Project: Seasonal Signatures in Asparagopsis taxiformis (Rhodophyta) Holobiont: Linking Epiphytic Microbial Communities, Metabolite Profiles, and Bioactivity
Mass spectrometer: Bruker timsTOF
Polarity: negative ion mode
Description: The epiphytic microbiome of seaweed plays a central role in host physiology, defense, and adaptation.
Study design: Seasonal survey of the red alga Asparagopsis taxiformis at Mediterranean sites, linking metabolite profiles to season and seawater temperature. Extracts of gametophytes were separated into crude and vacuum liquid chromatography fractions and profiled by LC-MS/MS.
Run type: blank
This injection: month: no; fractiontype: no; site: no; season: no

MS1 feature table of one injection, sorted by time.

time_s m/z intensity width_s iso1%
375 405.2867 3.8e3 47 -
375 821.5427 2.9e3 40 -
375 690.5814 2.3e3 68 -
375 611.3296 2.0e3 40 -
377 341.3067 1.2e4 7 -
377 283.2645 2.4e3 34 -
377 551.3632 2.3e3 38 -
377 411.1699 1.8e3 28 -
379 407.2658 1.3e5 53 28
379 389.3096 5.6e4 47 -
379 279.2334 5.6e4 12 18
379 473.3855 3.5e4 45 38
379 467.2869 2.8e4 47 32
379 680.6204 1.5e4 76 53
379 718.3153 1.1e4 44 34
379 676.2747 9.1e3 34 32
379 587.3399 5.4e3 38 43
379 640.3040 3.9e3 25 -
379 216.8332 3.6e3 42 -
379 534.3545 3.4e3 42 -
379 517.2920 2.9e3 30 -
379 668.3183 2.5e3 39 -
380 443.2425 5.6e4 49 31
380 453.2713 3.3e4 34 31
380 351.2911 1.9e4 8 -
380 687.5790 9.3e3 27 54
380 617.4828 7.7e3 38 58
380 701.5946 5.8e3 39 61
380 726.6257 5.4e3 34 49
380 641.5737 4.8e3 49 53
380 704.2999 4.5e3 30 31
380 441.2631 2.5e3 37 -
380 719.5991 2.4e3 68 -
380 134.8947 2.3e3 29 -
380 451.4527 2.0e3 35 -
380 785.6699 1.8e3 30 75
380 811.5133 1.7e3 49 -
380 435.2972 1.6e3 35 -
382 686.3092 7.5e4 20 30
382 700.3248 4.4e4 22 32
382 519.3911 3.6e4 30 40
382 375.2940 2.4e4 35 30
382 112.9857 1.6e4 49 -
382 312.2914 1.1e4 35 24
382 476.2763 4.8e3 30 39
382 666.3029 3.9e3 18 39
382 496.2825 3.8e3 29 32
382 391.3114 3.8e3 42 -
382 579.3582 2.9e3 31 47
382 593.3746 2.0e3 40 -
382 556.3017 1.9e3 18 -
382 214.8354 1.7e3 34 -
383 126.9051 7.8e4 92 -
383 267.2334 5.9e4 8 19
383 509.3623 2.0e4 41 37
383 533.4068 1.6e4 43 42
383 516.2888 8.9e3 26 -
383 533.3524 7.6e3 48 -
383 680.3185 7.1e3 24 35
383 717.6003 6.4e3 67 -
383 677.5501 5.8e3 42 46
383 451.2929 2.6e3 40 -
383 489.1912 2.2e3 68 -
383 100.9337 2.0e3 58 -
383 822.5453 1.6e3 31 -
383 305.0038 1.5e3 13 -
385 456.2712 2.3e3 30 -
386 512.3625 3.4e3 40 32
386 341.2700 3.2e3 6 -
386 487.1941 2.1e3 49 -
386 653.4588 2.0e3 33 -
387 239.0780 9.5e3 68 22
387 218.8312 2.2e3 49 -
387 221.0674 1.6e3 58 -
388 716.5967 1.3e4 63 -
388 447.2391 2.7e3 50 -
388 678.2782 2.6e3 27 -
388 305.2490 1.8e3 9 -
388 114.9343 1.7e3 39 -
389 117.9288 3.1e3 140 -
389 811.5581 2.4e3 24 -
389 299.0452 1.6e3 33 -
390 116.9726 2.1e3 89 -
391 355.3223 1.7e3 6 -
392 172.9582 3.0e3 57 -
394 238.9123 1.9e3 9 -
395 255.2334 1.8e6 6 17
395 585.5291 1.7e4 7 49
395 295.2263 7.8e3 6 -
395 323.2211 5.7e3 6 -
395 337.2365 4.2e3 6 -
395 313.1921 3.7e3 6 -
395 236.9165 3.2e3 11 -
395 373.2033 3.0e3 6 -
395 896.5432 2.8e3 6 -
395 729.6262 2.7e3 5 -
395 663.5056 2.6e3 5 -
395 355.2127 2.6e3 5 -
395 411.2585 2.5e3 11 -
397 295.2646 3.7e3 9 -
397 154.9476 3.3e3 61 -
400 134.9733 2.2e3 76 -
400 527.2029 1.7e3 8 -
401 535.2127 1.8e3 9 -
402 469.2400 2.9e3 16 -
405 180.9266 1.9e3 21 -
406 281.2493 4.7e4 9 20
409 352.8635 4.2e3 28 -
409 246.8984 3.6e3 22 -
410 118.9519 3.7e3 23 -
411 286.8910 3.4e3 20 -
413 392.8580 3.2e3 25 -
416 145.9712 2.0e3 27 -
416 114.9346 1.9e3 34 -
416 450.8317 1.5e3 9 -
418 350.8709 6.4e3 49 -
418 546.8261 4.9e3 33 -
418 246.9429 2.5e3 45 -
418 166.9577 2.4e3 64 -
418 693.7643 2.0e3 23 -
418 335.9005 1.7e3 41 -
418 288.8885 1.6e3 16 -
418 746.7474 1.6e3 17 -
419 269.2492 3.9e3 14 -
419 559.8164 3.9e3 28 -
419 930.6908 2.1e3 29 -
420 367.8833 1.2e4 33 19
420 376.9073 3.9e3 51 -
420 401.8712 3.4e3 40 43
420 562.8010 2.5e3 42 -
420 652.7901 1.8e3 24 -
420 758.7549 1.5e3 12 -
422 506.8334 1.1e4 35 -
422 416.8427 7.2e3 40 -
422 824.7262 5.4e3 29 -
422 579.8129 4.9e3 28 48
422 375.8708 4.7e3 35 -
422 632.7950 4.2e3 23 -
422 384.8770 4.0e3 40 -
422 522.8072 3.3e3 39 -
422 673.7676 2.9e3 23 -
422 840.6996 2.2e3 35 -
422 738.7588 1.7e3 14 -
422 637.7764 1.6e3 30 -
423 612.7982 1.2e4 32 10
423 718.7623 4.8e3 26 -
423 355.8742 3.7e3 34 -
423 587.7997 2.8e3 30 -
423 381.8721 2.0e3 50 -
423 726.7496 2.0e3 25 -
423 567.8034 1.8e3 28 -
423 331.8947 1.6e3 19 -
423 401.3714 1.6e3 24 -
423 428.8531 1.6e3 33 -
424 400.8688 4.1e4 38 -
424 188.9396 3.8e4 60 -
424 440.8611 1.6e4 37 -
424 408.8563 5.9e3 30 22
424 640.7822 3.2e3 34 -
424 628.7724 3.1e3 34 -
424 662.7714 2.1e3 33 -
424 116.9601 1.9e3 46 -
424 734.7362 1.7e3 34 -
424 629.7867 1.6e3 30 -
425 347.8872 1.3e4 33 -
425 310.8784 5.1e3 57 -
425 456.8352 4.7e3 42 -
425 417.8602 4.4e3 49 -
425 162.9604 4.4e3 53 -
425 665.7808 3.5e3 26 -
425 310.9357 3.3e3 60 -
425 416.8998 3.2e3 43 -
425 685.7777 2.5e3 29 -
425 482.8720 2.0e3 40 -
425 474.8484 1.8e3 40 -
426 294.9045 2.6e4 46 -
426 100.9858 1.6e4 56 -
426 620.7858 3.1e3 28 -
426 204.9710 2.4e3 168 -
426 142.9964 1.9e3 120 -
427 206.9504 1.6e4 55 -
427 312.9149 1.2e4 47 -
427 458.8288 2.1e3 59 -
427 690.7601 1.7e3 21 -
427 771.7429 1.5e3 19 -
427 376.8909 1.5e3 8 -
428 334.8969 3.4e4 46 -
428 144.9756 2.1e4 53 -
428 670.7594 1.8e3 35 -
428 584.7931 1.5e3 26 -
429 228.9323 2.6e4 57 -
429 373.8855 2.1e3 45 -
430 609.7908 1.8e3 33 -
430 478.8302 1.6e3 38 -
431 160.9496 2.6e3 45 -
431 348.8885 1.5e3 18 -
432 540.8193 1.9e3 53 -
433 184.9683 1.6e3 45 -
434 523.8218 2.2e3 38 -
434 178.9634 1.7e3 24 -
